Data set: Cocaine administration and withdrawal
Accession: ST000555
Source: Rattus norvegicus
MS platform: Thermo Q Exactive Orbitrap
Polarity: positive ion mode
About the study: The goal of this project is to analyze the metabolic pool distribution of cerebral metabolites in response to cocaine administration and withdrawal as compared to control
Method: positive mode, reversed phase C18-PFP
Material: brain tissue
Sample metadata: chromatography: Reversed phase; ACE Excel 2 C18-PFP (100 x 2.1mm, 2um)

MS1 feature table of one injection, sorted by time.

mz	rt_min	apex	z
277.2	5.10	5.8e4	-
179.2	5.10	2.9e4	-
383.5	5.10	2.8e4	-
162.1	5.10	2.7e4	-
229.2	5.11	1.2e5	-
283.2	5.11	1.1e5	-
244.1	5.11	7.5e4	-
200.2	5.11	6.1e4	-
228.3	5.11	5.1e4	-
245.2	5.11	5.0e4	-
166.1	5.11	4.5e4	-
216.2	5.11	4.3e4	-
259.2	5.11	3.5e4	-
152.2	5.11	3.1e4	-
616.4	5.11	2.8e4	-
251.2	5.12	5.8e4	-
621.4	5.12	4.6e4	1
194.4	5.12	4.4e4	-
230.1	5.12	3.8e4	-
275.1	5.12	3.1e4	-
227.2	5.12	3.1e4	-
129.2	5.12	3.0e4	-
243.1	5.12	5.5e4	-
225.1	5.12	4.8e4	-
265.1	5.12	4.7e4	-
276.1	5.12	3.4e4	-
344.1	5.12	2.7e4	-
260.1	5.13	1.0e5	-
354.3	5.13	8.2e4	-
359.3	5.13	6.5e4	-
236.1	5.13	4.8e4	-
355.2	5.13	4.6e4	-
261.1	5.13	3.9e4	-
595.4	5.13	3.4e4	-
382.2	5.13	3.1e4	-
458.1	5.13	2.8e4	-
383.0	5.14	8.3e4	1
191.2	5.14	5.6e4	-
268.4	5.14	4.5e4	-
345.3	5.14	3.8e4	-
327.2	5.14	3.6e4	-
377.1	5.14	3.6e4	-
598.2	5.14	3.3e4	1
157.2	5.14	3.0e4	-
322.3	5.14	2.9e4	-
590.1	5.14	2.9e4	1
221.2	5.14	2.8e4	-
574.1	5.15	4.0e4	-
466.2	5.15	3.9e4	-
455.5	5.15	3.7e4	-
575.3	5.15	3.5e4	1
256.2	5.15	3.4e4	-
320.1	5.15	3.1e4	-
321.2	5.15	3.0e4	-
331.3	5.15	5.1e4	-
213.1	5.15	3.4e4	-
387.3	5.15	2.7e4	-
294.1	5.16	4.1e4	-
297.2	5.16	3.5e4	-
235.2	5.17	8.3e4	-
617.6	5.17	3.6e4	1
425.7	5.17	3.5e4	-
679.6	5.17	3.4e4	1
574.4	5.17	2.8e4	-
426.3	5.17	8.0e4	1
642.2	5.17	7.6e4	1
342.0	5.18	7.6e4	-
534.2	5.18	4.6e4	1
249.2	5.18	3.1e4	-
456.6	5.18	2.9e4	-
281.2	5.19	4.8e4	-
298.1	5.19	4.7e4	-
365.2	5.20	2.8e4	-
284.1	5.20	8.4e4	-
283.4	5.20	5.2e4	-
319.2	5.20	3.2e4	-
314.1	5.21	5.9e4	-
285.2	5.21	3.3e4	-
268.2	5.22	3.8e4	-
105.0	5.22	7.5e4	-
429.3	5.22	5.2e4	1
301.3	5.23	1.1e5	1
289.1	5.23	1.1e5	-
461.3	5.23	1.0e5	1
450.1	5.23	8.3e4	-
420.0	5.23	8.2e4	1
463.3	5.23	6.2e4	-
465.3	5.23	3.9e4	-
737.6	5.23	3.7e4	-
422.2	5.23	3.6e4	-
478.0	5.23	3.5e4	-
413.2	5.23	2.8e4	-
445.3	5.24	5.6e4	-
492.0	5.24	4.3e4	-
684.4	5.24	3.3e4	-
392.3	5.24	3.3e4	-
372.2	5.24	3.2e4	-
460.4	5.24	3.2e4	-
389.0	5.24	2.9e4	-
446.3	5.24	2.9e4	-
425.3	5.24	2.9e4	-
299.2	5.24	3.3e4	-
689.5	5.24	3.0e4	-
406.3	5.24	2.8e4	-
339.3	5.25	8.4e4	-
646.1	5.25	4.6e4	1
651.4	5.25	3.5e4	-
296.1	5.25	3.2e4	-
338.2	5.26	3.9e4	-
333.2	5.26	3.8e4	-
538.2	5.26	3.2e4	-
200.9	5.27	1.0e5	-
95.5	5.27	4.3e4	-
399.2	5.27	3.8e4	-
358.2	5.28	2.9e4	-
522.7	5.29	5.3e4	1
340.2	5.29	4.6e4	-
282.5	5.29	4.1e4	-
619.6	5.29	3.3e4	-
157.2	5.29	3.0e4	-
345.3	5.29	3.0e4	-
101.2	5.29	1.1e5	-
300.2	5.29	4.5e4	-
269.1	5.29	4.2e4	-
308.2	5.29	3.7e4	-
665.7	5.29	3.6e4	-
613.7	5.29	3.3e4	-
627.9	5.29	3.0e4	-
310.3	5.29	2.8e4	-
786.4	5.29	2.7e4	-
609.3	5.30	3.3e4	-
369.3	5.30	3.2e4	-
264.1	5.30	3.1e4	-
483.9	5.30	3.0e4	-
346.1	5.30	2.9e4	-
273.2	5.31	5.3e4	-
207.2	5.31	4.1e4	-
274.2	5.31	3.9e4	-
638.4	5.31	3.2e4	-
404.2	5.31	2.9e4	-
96.1	5.32	1.1e5	-
256.3	5.32	4.6e4	-
718.3	5.32	4.0e4	1
293.2	5.32	3.9e4	-
252.2	5.32	3.7e4	-
667.4	5.32	3.6e4	-
376.1	5.32	2.8e4	-
550.8	5.32	8.6e4	1
313.3	5.32	4.6e4	-
256.9	5.32	4.4e4	-
401.4	5.32	4.3e4	-
553.0	5.32	3.1e4	-
528.2	5.32	3.0e4	-
352.2	5.32	2.9e4	-
374.4	5.32	2.8e4	-
304.1	5.33	9.9e4	-
608.3	5.33	5.6e4	-
295.2	5.33	5.4e4	-
357.4	5.33	4.3e4	-
316.1	5.33	4.1e4	-
309.2	5.33	3.9e4	-
305.2	5.33	3.6e4	-
287.2	5.33	3.1e4	-
282.2	5.33	2.9e4	-
312.3	5.34	3.3e4	-
317.1	5.34	3.0e4	-
356.2	5.34	2.8e4	-
444.3	5.34	5.1e4	-
488.2	5.34	3.7e4	-
299.6	5.34	3.5e4	-
405.3	5.34	3.1e4	-
237.1	5.35	7.0e4	-
532.3	5.35	6.6e4	-
246.1	5.35	5.6e4	-
549.2	5.35	4.1e4	-
439.6	5.35	3.5e4	-
576.4	5.35	2.9e4	-
581.6	5.35	2.8e4	-
534.2	5.36	9.7e4	-
244.2	5.36	9.5e4	-
564.2	5.36	7.2e4	-
255.1	5.36	6.5e4	-
228.4	5.36	6.0e4	-
542.4	5.36	4.4e4	-
439.4	5.36	4.3e4	-
537.4	5.36	4.3e4	-
460.1	5.36	3.7e4	-
254.2	5.36	1.1e5	-
535.3	5.36	9.7e4	-
245.2	5.36	8.5e4	-
501.3	5.36	7.2e4	-
288.9	5.36	6.7e4	-
536.3	5.36	6.1e4	-
497.2	5.36	6.0e4	1
517.4	5.36	4.9e4	-
464.3	5.36	4.7e4	-
548.4	5.36	4.5e4	-
471.4	5.36	4.4e4	-
470.4	5.36	3.9e4	-
550.3	5.36	3.6e4	-
518.4	5.36	3.5e4	-
491.5	5.37	4.5e4	-
548.1	5.37	4.4e4	-
495.2	5.37	4.0e4	-
229.3	5.37	3.0e4	-
697.6	5.37	3.0e4	-
256.1	5.37	2.8e4	-
689.5	5.39	5.2e4	-
299.2	5.39	3.1e4	-
368.1	5.39	4.3e4	-
494.3	5.40	8.4e4	-
316.1	5.40	4.5e4	-
385.3	5.40	3.6e4	-
425.8	5.40	2.9e4	-
516.6	5.41	2.8e4	1
640.4	5.42	8.2e4	-
714.2	5.42	6.5e4	1
663.5	5.42	6.0e4	1
630.4	5.42	3.6e4	-
323.3	5.42	3.5e4	-
601.7	5.42	3.4e4	-
684.4	5.42	3.4e4	1
681.1	5.42	3.3e4	1
329.2	5.42	3.3e4	-
766.4	5.42	3.2e4	1
695.4	5.42	2.8e4	-
319.2	5.42	2.8e4	-
474.3	5.42	2.7e4	-
590.4	5.42	6.8e4	-
318.2	5.42	5.7e4	-
678.5	5.42	5.5e4	-
544.4	5.42	5.4e4	-
586.4	5.42	5.3e4	-
591.4	5.42	4.4e4	-
722.4	5.42	4.4e4	1
503.4	5.42	4.3e4	1
498.5	5.42	3.7e4	-
239.2	5.42	3.2e4	-
596.5	5.42	3.1e4	-
727.7	5.42	3.1e4	1
268.3	5.42	2.9e4	-
719.5	5.42	2.8e4	1
761.7	5.42	2.7e4	-
634.3	5.43	8.5e4	1
502.3	5.43	7.7e4	-
546.4	5.43	7.7e4	1
459.4	5.43	4.8e4	-
552.3	5.43	4.5e4	1
415.4	5.43	4.3e4	-
683.6	5.43	3.4e4	-
327.3	5.43	2.9e4	-
278.2	5.43	2.8e4	-
458.4	5.44	6.9e4	-
463.4	5.44	5.3e4	-
639.6	5.44	5.0e4	-
414.3	5.44	4.4e4	-
274.3	5.44	3.1e4	-
520.5	5.44	9.6e4	-
551.5	5.44	5.5e4	1
419.4	5.44	5.1e4	1
516.3	5.44	4.9e4	-
622.3	5.44	4.2e4	1
501.5	5.44	4.0e4	-
621.2	5.44	4.0e4	-
399.4	5.45	9.8e4	1
478.3	5.45	8.3e4	1
689.7	5.45	6.4e4	-
500.4	5.45	4.6e4	-
393.4	5.45	3.6e4	-
573.4	5.45	3.2e4	-
545.6	5.45	3.1e4	-
537.3	5.45	2.7e4	-
280.3	5.46	1.1e5	-
282.2	5.46	1.0e5	-
594.1	5.46	9.9e4	-
595.2	5.46	6.4e4	-
569.2	5.46	5.3e4	-
570.3	5.46	4.8e4	-
511.6	5.46	3.9e4	-
469.4	5.46	3.4e4	-
589.4	5.46	3.2e4	-
482.5	5.46	2.8e4	-
607.2	5.46	1.0e5	-
290.2	5.46	6.2e4	-
291.2	5.46	4.0e4	-
543.4	5.46	3.8e4	-
589.6	5.46	3.2e4	-
620.3	5.46	3.1e4	-
375.4	5.47	9.2e4	-
443.3	5.47	4.3e4	1
718.3	5.49	4.0e4	-
355.4	5.49	3.6e4	-
555.6	5.49	2.8e4	-
920.3	5.49	2.8e4	-
334.3	5.50	2.9e4	-
642.3	5.51	7.4e4	-
351.3	5.51	5.0e4	-
424.5	5.51	3.1e4	-
496.4	5.51	9.9e4	-
345.5	5.51	4.5e4	-
292.2	5.51	3.8e4	-
640.0	5.51	3.7e4	-
420.1	5.51	2.9e4	-
454.4	5.51	2.9e4	-
314.4	5.52	4.7e4	-
429.3	5.52	3.5e4	-
425.5	5.52	2.9e4	-
336.3	5.52	2.7e4	-
379.4	5.53	6.2e4	-
330.2	5.53	6.1e4	-
680.3	5.53	5.7e4	-
677.3	5.53	4.9e4	-
203.1	5.53	4.1e4	-
380.3	5.53	3.2e4	-
443.7	5.53	3.1e4	-
678.0	5.54	1.2e5	-
332.1	5.54	9.3e4	-
315.1	5.54	7.1e4	-
679.3	5.54	4.6e4	-
693.2	5.54	3.7e4	-
645.5	5.54	3.5e4	1
300.4	5.54	1.1e5	-
316.3	5.54	9.9e4	-
502.4	5.54	9.8e4	-
308.4	5.54	8.7e4	-
641.3	5.54	6.0e4	-
326.3	5.54	5.9e4	-
309.2	5.54	5.7e4	-
638.2	5.54	5.4e4	1
359.2	5.54	4.6e4	-
288.9	5.54	4.4e4	-
584.5	5.54	3.3e4	-
270.4	5.54	3.1e4	-
694.3	5.54	2.9e4	-
320.2	5.55	1.0e5	1
325.4	5.55	9.9e4	-
95.9	5.55	6.7e4	-
318.2	5.55	5.8e4	-
667.4	5.55	5.6e4	-
301.3	5.55	5.2e4	-
665.5	5.55	4.1e4	-
650.2	5.55	3.6e4	-
319.5	5.55	3.3e4	-
479.5	5.55	2.9e4	-
355.2	5.56	5.9e4	-
296.2	5.57	6.8e4	-
422.3	5.57	6.3e4	-
160.4	5.57	6.2e4	-
427.3	5.57	3.9e4	-
333.3	5.57	3.8e4	-
335.3	5.58	5.4e4	-
279.2	5.58	2.8e4	-
433.2	5.59	3.3e4	-
271.3	5.59	3.2e4	-
157.2	5.59	3.1e4	-
256.8	5.59	5.9e4	-
449.7	5.59	4.7e4	-
456.3	5.59	3.7e4	-
195.1	5.59	3.0e4	-
457.3	5.59	3.0e4	-
398.2	5.60	3.5e4	-
642.4	5.60	3.1e4	-
283.3	5.60	2.9e4	-
256.4	5.61	4.7e4	-
882.0	5.61	2.7e4	-
871.5	5.62	5.1e4	-
351.3	5.62	4.0e4	-
464.6	5.62	3.0e4	-
565.1	5.62	6.3e4	-
566.3	5.62	4.2e4	-
547.5	5.62	3.4e4	-
698.1	5.62	3.2e4	1
567.4	5.62	3.1e4	-
460.4	5.62	3.1e4	-
464.1	5.62	2.9e4	-
345.1	5.63	1.0e5	-
344.3	5.63	8.1e4	-
352.5	5.63	6.2e4	-
648.5	5.63	5.6e4	-
563.2	5.63	4.7e4	1
341.2	5.63	4.5e4	-
342.3	5.63	4.2e4	-
95.7	5.63	4.1e4	-
710.3	5.63	3.7e4	1
738.3	5.63	3.7e4	-
682.3	5.63	3.7e4	-
713.3	5.63	3.4e4	-
655.5	5.63	3.1e4	1
879.7	5.63	3.0e4	-
661.6	5.63	2.8e4	-
210.2	5.63	2.8e4	-
353.4	5.64	1.2e5	-
354.4	5.64	5.8e4	-
336.4	5.64	5.6e4	-
347.4	5.64	5.2e4	-
282.4	5.64	4.1e4	-
612.5	5.64	3.5e4	-
356.3	5.64	3.2e4	-
906.0	5.64	3.0e4	1
879.3	5.64	2.8e4	-
